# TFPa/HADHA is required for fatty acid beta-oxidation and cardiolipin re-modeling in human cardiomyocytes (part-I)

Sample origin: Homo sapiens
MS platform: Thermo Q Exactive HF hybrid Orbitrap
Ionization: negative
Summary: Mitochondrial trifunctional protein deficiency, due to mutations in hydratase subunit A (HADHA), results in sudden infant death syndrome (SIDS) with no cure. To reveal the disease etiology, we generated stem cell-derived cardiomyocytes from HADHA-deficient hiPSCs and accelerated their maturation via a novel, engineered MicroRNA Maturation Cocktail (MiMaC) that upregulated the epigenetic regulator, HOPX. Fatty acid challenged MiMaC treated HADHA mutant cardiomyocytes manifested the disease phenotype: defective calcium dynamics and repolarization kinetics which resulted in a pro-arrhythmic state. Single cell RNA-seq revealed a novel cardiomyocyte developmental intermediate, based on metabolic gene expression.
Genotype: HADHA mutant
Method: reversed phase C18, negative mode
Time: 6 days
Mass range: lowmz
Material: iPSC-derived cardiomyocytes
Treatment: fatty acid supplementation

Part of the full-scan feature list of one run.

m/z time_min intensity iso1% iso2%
340.2363 12.46 1.4e5 - -
307.1400 12.46 1.3e5 - -
447.2235 12.46 1.2e5 - -
325.1843 12.47 9.2e5 - -
212.0206 12.47 5.5e5 - -
290.9689 12.47 4.3e5 - -
317.1606 12.47 3.3e5 - -
473.2829 12.47 3.0e5 - -
227.0922 12.47 2.7e5 - -
130.9910 12.47 2.5e5 - -
213.9634 12.47 2.0e5 - -
419.2290 12.47 1.7e5 - -
271.2280 12.47 1.6e5 - -
157.9698 12.47 1.6e5 - -
301.2174 12.47 1.5e5 - -
453.2348 12.47 1.5e5 - -
239.1288 12.47 1.4e5 - -
433.2080 12.47 1.3e5 - -
449.2396 12.47 1.3e5 - -
221.1544 12.47 1.3e5 - -
236.1052 12.47 1.2e5 - -
199.1699 12.48 2.6e5 - -
394.2879 12.48 2.4e5 - -
274.1815 12.48 1.6e5 - -
157.0861 12.48 1.6e5 - -
225.1129 12.48 1.6e5 - -
431.2285 12.48 1.3e5 - -
233.1029 12.48 1.3e5 - -
299.1500 12.49 1.5e5 - -
119.9458 12.49 8.2e5 - -
333.1556 12.49 3.5e5 - -
211.2290 12.50 1.5e5 - -
212.9256 12.50 1.5e5 - -
257.9473 12.52 2.8e5 - -
185.1175 12.52 1.4e5 - -
259.1552 12.52 1.3e5 - -
411.2883 12.52 1.2e5 - -
129.0546 12.52 2.7e5 - -
299.2591 12.52 1.5e5 - -
231.0871 12.53 1.4e5 - -
181.0532 12.53 1.3e5 - -
461.2392 12.53 1.3e5 - -
212.0165 12.54 5.9e5 - -
269.2124 12.54 3.4e5 - -
391.1978 12.54 2.6e5 - -
329.1758 12.54 2.1e5 - -
212.0933 12.54 2.0e5 - -
363.2576 12.54 1.8e5 - -
100.9134 12.54 1.7e5 - -
238.9320 12.54 1.3e5 - -
461.3667 12.54 1.3e5 - -
171.1382 12.55 7.0e5 - -
258.2518 12.55 4.4e5 - -
146.9859 12.55 2.8e5 - -
305.1607 12.55 2.6e5 - -
383.1746 12.55 2.1e5 - -
329.1522 12.55 1.5e5 - -
299.2017 12.55 1.2e5 - -
259.1188 12.55 3.2e5 - -
409.2913 12.55 2.9e5 - -
158.9853 12.55 2.7e5 - -
100.9248 12.55 2.5e5 - -
159.0105 12.55 2.2e5 - -
417.2132 12.55 1.6e5 - -
311.1354 12.55 1.6e5 - -
253.2173 12.55 1.5e5 - -
185.1541 12.55 1.3e5 - -
289.0320 12.56 8.7e5 - -
227.2014 12.56 7.5e5 20 -
263.9500 12.56 7.3e5 8 -
241.2171 12.56 6.1e5 19 -
239.0956 12.56 6.1e5 - -
269.2487 12.56 5.8e5 - -
150.0009 12.56 5.2e5 - -
339.2329 12.56 3.6e5 - -
171.1018 12.56 3.3e5 - -
115.0752 12.56 2.8e5 - -
311.2957 12.56 2.5e5 21 -
158.9666 12.56 2.3e5 - -
389.2912 12.56 2.2e5 - -
347.1712 12.56 2.2e5 - -
326.1877 12.56 2.1e5 - -
435.3320 12.56 2.1e5 - -
187.0969 12.56 1.9e5 - -
201.9933 12.56 1.8e5 - -
115.0389 12.56 1.7e5 - -
111.0440 12.56 1.6e5 - -
435.2236 12.56 1.5e5 - -
301.1658 12.56 1.4e5 - -
231.1237 12.56 1.3e5 - -
212.0191 12.57 6.6e5 - -
161.9126 12.57 3.0e5 - -
100.9138 12.57 2.3e5 - -
297.2799 12.57 2.1e5 - -
143.1067 12.57 1.8e5 - -
202.0297 12.57 1.8e5 - -
201.0764 12.57 1.7e5 - -
405.2131 12.57 1.7e5 - -
331.1399 12.57 1.6e5 - -
290.0286 12.57 1.4e5 - -
111.0076 12.57 1.4e5 - -
343.1763 12.57 1.2e5 - -
100.9284 12.58 1.5e5 - -
273.0984 12.58 1.2e5 - -
113.0596 12.60 3.4e5 - -
435.3417 12.60 2.9e5 - -
213.1855 12.60 1.6e5 - -
290.0358 12.60 1.3e5 - -
114.9329 12.60 1.2e5 - -
286.0363 12.61 3.7e5 - -
245.9836 12.62 1.6e5 - -
212.0156 12.64 5.8e5 - -
228.9807 12.64 1.8e5 - -
174.9695 12.64 1.6e5 - -
165.0184 12.64 1.4e5 - -
134.8935 12.65 1.0e6 - -
258.9007 12.65 1.0e6 - -
273.9788 12.65 6.4e5 8 -
185.9105 12.65 3.9e5 - -
297.2436 12.65 3.2e5 - -
259.9008 12.65 2.9e5 - -
286.0000 12.65 2.3e5 - -
217.1076 12.65 2.1e5 - -
244.9531 12.65 2.0e5 - -
213.1491 12.65 1.9e5 - -
111.0187 12.65 1.3e5 - -
116.9197 12.65 9.2e5 - -
387.9563 12.65 3.4e5 37 -
201.9570 12.65 2.4e5 - -
274.0153 12.65 1.8e5 - -
121.0283 12.66 2.9e5 - -
113.9250 12.66 1.4e5 - -
226.0902 12.67 3.7e5 - -
198.8637 12.67 1.4e5 - -
137.0345 12.67 1.4e5 - -
340.9401 12.68 9.1e5 20 -
216.9336 12.68 6.8e5 - -
117.9275 12.68 3.2e5 - -
174.9332 12.68 2.9e5 - -
117.9179 12.68 2.9e5 - -
201.8585 12.68 2.7e5 - -
197.0480 12.68 2.6e5 - -
128.0342 12.68 2.5e5 - -
407.2834 12.68 2.3e5 - -
298.1300 12.68 2.3e5 - -
142.9431 12.68 2.2e5 - -
595.0486 12.68 2.1e5 - -
173.0812 12.68 2.1e5 - -
158.8913 12.68 2.1e5 - -
159.9383 12.68 1.7e5 - -
272.0961 12.68 6.4e5 - -
269.0884 12.68 5.7e5 - -
316.1042 12.68 4.5e5 - -
166.0321 12.68 4.4e5 - -
145.0495 12.68 4.1e5 - -
132.9662 12.68 3.7e5 - -
256.9735 12.68 3.7e5 - -
220.0198 12.68 3.4e5 - -
100.9249 12.68 3.3e5 - -
130.9506 12.68 2.2e5 - -
148.0507 12.68 1.8e5 - -
175.0605 12.68 1.7e5 - -
255.0725 12.68 1.4e5 - -
134.9633 12.68 1.2e5 - -
157.0109 12.69 1.0e6 - -
142.9950 12.69 7.5e5 - -
344.1355 12.69 5.6e5 21 -
160.9785 12.69 4.6e5 - -
240.9784 12.69 4.3e5 - -
170.0062 12.69 3.8e5 - -
159.9852 12.69 3.3e5 - -
173.0059 12.69 3.2e5 - -
102.9556 12.69 2.9e5 - -
302.0887 12.69 2.7e5 - -
118.9683 12.69 1.8e5 - -
322.9820 12.69 1.4e5 - -
202.9868 12.70 9.9e5 - -
455.0138 12.70 7.6e5 - -
523.0014 12.70 6.6e5 - -
226.9626 12.70 4.2e5 - -
154.9952 12.70 3.6e5 - -
125.0420 12.70 3.3e5 - -
188.9710 12.70 3.1e5 - -
390.9703 12.70 2.0e5 - -
348.9666 12.70 2.0e5 - -
452.9567 12.70 1.7e5 - -
308.9663 12.70 1.5e5 - -
104.9526 12.70 1.3e5 - -
387.0264 12.71 7.7e5 - -
212.0195 12.71 6.3e5 - -
156.9899 12.71 5.6e5 - -
129.9746 12.71 5.5e5 - -
284.9906 12.71 5.2e5 - -
299.0062 12.71 5.1e5 - -
201.0250 12.71 4.7e5 - -
398.9877 12.71 4.4e5 - -
316.9850 12.71 4.0e5 - -
384.9715 12.71 3.1e5 - -
366.9936 12.71 3.0e5 - -
413.0033 12.71 2.9e5 - -
